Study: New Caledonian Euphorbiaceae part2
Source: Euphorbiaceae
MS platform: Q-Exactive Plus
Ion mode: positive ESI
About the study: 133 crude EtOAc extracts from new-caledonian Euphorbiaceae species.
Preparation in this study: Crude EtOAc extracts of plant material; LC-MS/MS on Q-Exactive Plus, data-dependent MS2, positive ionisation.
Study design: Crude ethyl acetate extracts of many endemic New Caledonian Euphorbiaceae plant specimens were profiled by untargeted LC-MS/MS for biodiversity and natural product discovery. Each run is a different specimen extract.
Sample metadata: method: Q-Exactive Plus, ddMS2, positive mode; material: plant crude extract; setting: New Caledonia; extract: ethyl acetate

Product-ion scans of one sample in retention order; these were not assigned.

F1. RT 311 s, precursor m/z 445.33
69.0704  307; 81.0704  444; 83.0858  232; 93.0703  263; 95.0861  480;
107.0858  511; 109.1015  386; 119.0858  232; 121.1015  561; 123.1172  235;
133.1012  278; 135.1170  317; 145.1013  233; 147.1169  229; 159.1168  300;
161.1319  228; 187.1118  1000; 189.1272  228

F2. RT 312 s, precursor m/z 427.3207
69.0705  427; 71.0499  429; 81.0704  659; 93.0705  521; 95.0860  750;
107.0858  1000; 109.1015  893; 119.0860  443; 121.1014  801; 127.1120  629;
133.1014  527; 135.1170  436; 145.1012  467; 147.1170  686; 159.1169  639;
171.1169  448; 173.1325  518; 409.3120  398

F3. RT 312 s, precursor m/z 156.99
74.9381  311; 78.9976  113; 92.9485  97; 97.0080  206; 106.9923  601;
115.9643  1000; 125.0026  621; 133.9747  168

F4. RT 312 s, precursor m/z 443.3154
69.0705  267; 81.0705  409; 93.0704  282; 95.0860  396; 107.0859  1000;
109.1016  559; 119.0858  258; 121.1013  469; 123.1171  229; 127.1118  302;
133.1014  344; 135.1170  270; 145.1016  216; 147.1169  417; 149.1323  239;
159.1170  309; 167.1064  230; 173.1327  248

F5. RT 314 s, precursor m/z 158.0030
55.9351  104; 74.9382  135; 76.9336  79; 78.9976  180; 92.9485  46;
97.0081  304; 102.0918  52; 106.9923  958; 115.9644  354; 117.9598  229;
125.0027  1000; 128.9510  126; 133.9747  59; 135.9455  63; 135.9702  42

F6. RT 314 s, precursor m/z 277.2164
55.0550  190; 67.0549  354; 69.0705  236; 79.0548  456; 81.0705  565;
93.0704  1000; 95.0860  451; 105.0704  179; 107.0859  710; 109.1016  235;
119.0859  182; 121.1014  734; 133.1014  235; 135.1170  877; 137.0599  230;
147.1170  167; 149.1324  358; 277.2162  302

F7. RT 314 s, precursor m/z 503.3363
81.0705  483; 93.0703  388; 95.0859  788; 107.0859  694; 109.1016  699;
119.0857  402; 121.1013  408; 123.0808  735; 123.1172  315; 135.1168  409;
137.0960  844; 141.0912  525; 145.1012  322; 147.1166  387; 149.0964  237;
159.1168  305; 165.0911  1000; 173.1331  237

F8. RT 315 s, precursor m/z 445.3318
69.0704  264; 81.0706  414; 93.0704  331; 95.0861  473; 107.0859  816;
109.1016  606; 119.0859  404; 121.1015  459; 127.1122  310; 133.1013  404;
135.1170  582; 145.1010  366; 147.1168  1000; 159.1168  447; 161.1326  253;
171.1166  273; 173.1328  445; 215.1801  530

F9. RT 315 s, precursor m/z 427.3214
63.9791  696; 81.0705  682; 93.0702  573; 95.0860  937; 105.0702  490;
107.0859  1000; 109.1015  984; 119.0857  645; 121.1016  831; 123.1169  488;
133.1012  595; 135.1166  697; 145.1011  675; 147.1168  821; 159.1168  986;
161.1325  548; 171.1166  668; 173.1328  700

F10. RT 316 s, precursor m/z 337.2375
67.0549  598; 69.0705  324; 79.0547  188; 81.0704  1000; 93.0703  280;
95.0860  405; 107.0859  226; 109.1015  270; 121.1014  375; 123.1170  349;
133.1013  192; 137.0962  210; 139.1118  623; 157.1225  242; 181.1222  213;
193.1226  385; 277.2162  592; 295.2267  239

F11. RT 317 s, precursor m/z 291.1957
55.0550  237; 57.0343  1000; 67.0549  659; 79.0548  247; 81.0704  452;
85.0654  283; 91.0548  481; 93.0704  392; 95.0860  363; 105.0704  364;
107.0860  269; 109.0652  268; 117.0702  385; 119.0858  297; 121.1016  247;
131.0858  354; 133.1015  257; 145.1014  386

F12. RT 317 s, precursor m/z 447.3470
97.0653  500; 107.0860  240; 109.1016  386; 119.0857  248; 121.1014  409;
127.1120  333; 133.1013  180; 135.1170  408; 145.1013  305; 147.1169  1000;
159.1169  312; 161.1326  250; 173.1326  379; 185.1326  206; 187.1483  230;
215.1795  782; 223.1690  208; 325.2526  380
